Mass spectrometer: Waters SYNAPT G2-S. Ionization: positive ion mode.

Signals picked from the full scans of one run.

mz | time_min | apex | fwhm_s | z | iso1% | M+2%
182.097 | 13.25 | 9.4e2 | 36 | - | - | -
504.846 | 13.25 | 9.3e2 | 17 | - | - | -
123.942 | 13.25 | 9.1e2 | 24 | - | - | -
259.916 | 13.25 | 9.0e2 | 20 | - | - | -
163.099 | 13.25 | 8.5e2 | 144 | - | - | -
384.845 | 13.25 | 7.7e2 | 32 | - | - | -
250.868 | 13.25 | 7.0e2 | 17 | - | - | -
438.856 | 13.25 | 6.7e2 | 17 | - | - | -
808.743 | 13.25 | 6.6e2 | 25 | - | - | -
114.894 | 13.25 | 4.2e2 | 56 | - | - | -
342.861 | 13.25 | 4.2e2 | 56 | - | - | -
430.243 | 13.25 | 3.5e2 | 40 | - | - | -
845.699 | 13.25 | 3.5e2 | 208 | - | - | -
175.099 | 13.25 | 3.3e2 | 76 | - | - | -
428.826 | 13.25 | 3.2e2 | 17 | - | - | -
249.049 | 13.25 | 3.0e2 | 56 | - | - | -
259.153 | 13.25 | 2.3e2 | 51 | - | - | -
158.097 | 13.31 | 2.1e3 | 68 | - | - | -
148.088 | 13.31 | 1.3e3 | 173 | - | - | -
146.981 | 13.31 | 1.3e3 | 20 | - | - | -
231.123 | 13.31 | 9.8e2 | 28 | - | - | -
126.078 | 13.31 | 6.9e2 | 15 | - | - | -
290.074 | 13.31 | 6.6e2 | 68 | - | - | -
107.967 | 13.31 | 5.1e2 | 52 | - | - | -
271.167 | 13.36 | 1.4e3 | 17 | - | - | -
125.072 | 13.36 | 1.0e3 | 20 | - | - | -
371.162 | 13.36 | 1.0e3 | 28 | - | - | -
133.930 | 13.44 | 2.6e3 | 13 | - | - | -
122.965 | 13.44 | 2.3e3 | 16 | - | - | -
406.172 | 13.44 | 1.9e3 | 13 | - | - | -
112.968 | 13.44 | 1.3e3 | 24 | - | - | -
133.064 | 13.44 | 1.2e3 | 20 | - | - | -
125.965 | 13.44 | 1.1e3 | 24 | - | - | -
160.950 | 13.44 | 1.1e3 | 16 | - | - | -
127.957 | 13.44 | 9.6e2 | 13 | - | - | -
154.967 | 13.44 | 9.1e2 | 13 | - | - | -
215.889 | 13.44 | 7.6e2 | 13 | - | - | -
140.963 | 13.44 | 7.3e2 | 13 | - | - | -
197.893 | 13.44 | 5.2e2 | 16 | - | - | -
174.090 | 13.44 | 3.4e2 | 32 | - | - | -
156.891 | 13.50 | 1.9e3 | 12 | - | - | -
109.970 | 13.50 | 1.5e3 | 24 | - | - | -
241.885 | 13.50 | 1.5e3 | 16 | - | - | -
213.889 | 13.50 | 1.4e3 | 12 | - | - | -
115.980 | 13.50 | 7.6e2 | 36 | - | - | -
121.958 | 13.50 | 6.5e2 | 21 | - | - | -
221.895 | 13.50 | 3.1e2 | 23 | - | - | -
230.890 | 13.58 | 1.7e3 | 33 | - | - | -
123.955 | 13.58 | 4.5e2 | 23 | - | - | -
127.980 | 13.58 | 4.2e2 | 31 | - | - | -
154.991 | 13.58 | 3.2e2 | 36 | - | - | -
220.112 | 13.58 | 3.2e2 | 20 | - | - | -
240.881 | 13.58 | 2.8e2 | 28 | - | - | -
193.930 | 13.64 | 7.2e2 | 44 | - | - | -
160.965 | 13.64 | 4.2e2 | 28 | - | - | -
139.964 | 13.64 | 4.2e2 | 44 | - | - | -
125.954 | 13.64 | 3.3e2 | 23 | - | - | -
152.951 | 13.64 | 3.0e2 | 28 | - | - | -
195.930 | 13.64 | 1.8e2 | 51 | - | - | -
102.014 | 13.72 | 6.5e2 | 36 | - | - | -
145.931 | 13.72 | 4.3e2 | 47 | - | - | -
134.943 | 13.72 | 4.2e2 | 36 | - | - | -
187.405 | 13.72 | 4.0e2 | 28 | - | - | -
146.953 | 13.72 | 3.4e2 | 16 | - | - | -
339.834 | 13.72 | 3.2e2 | 28 | - | - | -
347.816 | 13.72 | 3.1e2 | 33 | - | - | -
185.893 | 13.72 | 2.7e2 | 20 | - | - | -
186.957 | 13.72 | 2.6e2 | 32 | - | - | -
172.978 | 13.77 | 1.9e3 | 47 | - | - | -
111.969 | 13.77 | 1.4e3 | 44 | - | - | -
258.887 | 13.77 | 8.5e2 | 31 | - | - | -
193.950 | 13.77 | 6.0e2 | 55 | - | - | -
196.411 | 13.77 | 5.6e2 | 24 | - | - | -
288.921 | 13.77 | 4.9e2 | 16 | - | - | -
127.974 | 13.77 | 4.9e2 | 20 | - | - | -
291.861 | 13.77 | 4.0e2 | 55 | - | - | -
280.869 | 13.77 | 3.6e2 | 64 | - | - | -
166.959 | 13.77 | 3.5e2 | 55 | - | - | -
329.848 | 13.77 | 3.5e2 | 31 | - | - | -
171.420 | 13.77 | 3.2e2 | 36 | - | - | -
183.920 | 13.77 | 2.9e2 | 31 | - | - | -
375.851 | 13.77 | 2.9e2 | 28 | - | - | -
278.844 | 13.77 | 2.9e2 | 36 | - | - | -
277.891 | 13.77 | 2.8e2 | 36 | - | - | -
135.993 | 13.83 | 9.7e2 | 47 | - | - | -
303.884 | 13.83 | 9.6e2 | 35 | - | - | -
219.898 | 13.83 | 7.8e2 | 36 | - | - | -
136.463 | 13.83 | 5.5e2 | 36 | - | - | -
217.860 | 13.83 | 5.1e2 | 36 | - | - | -
110.961 | 13.83 | 4.9e2 | 75 | - | - | -
216.933 | 13.83 | 4.8e2 | 47 | - | - | -
278.341 | 13.83 | 4.1e2 | 31 | - | - | -
128.972 | 13.83 | 4.1e2 | 39 | - | - | -
295.837 | 13.83 | 4.1e2 | 52 | - | - | -
408.854 | 13.83 | 3.5e2 | 55 | - | - | -
162.938 | 13.83 | 3.1e2 | 44 | - | - | -
173.870 | 13.83 | 2.8e2 | 47 | - | - | -
232.868 | 13.83 | 2.8e2 | 23 | - | - | -
226.911 | 13.83 | 2.6e2 | 33 | - | - | -
140.971 | 13.83 | 2.5e2 | 51 | - | - | -
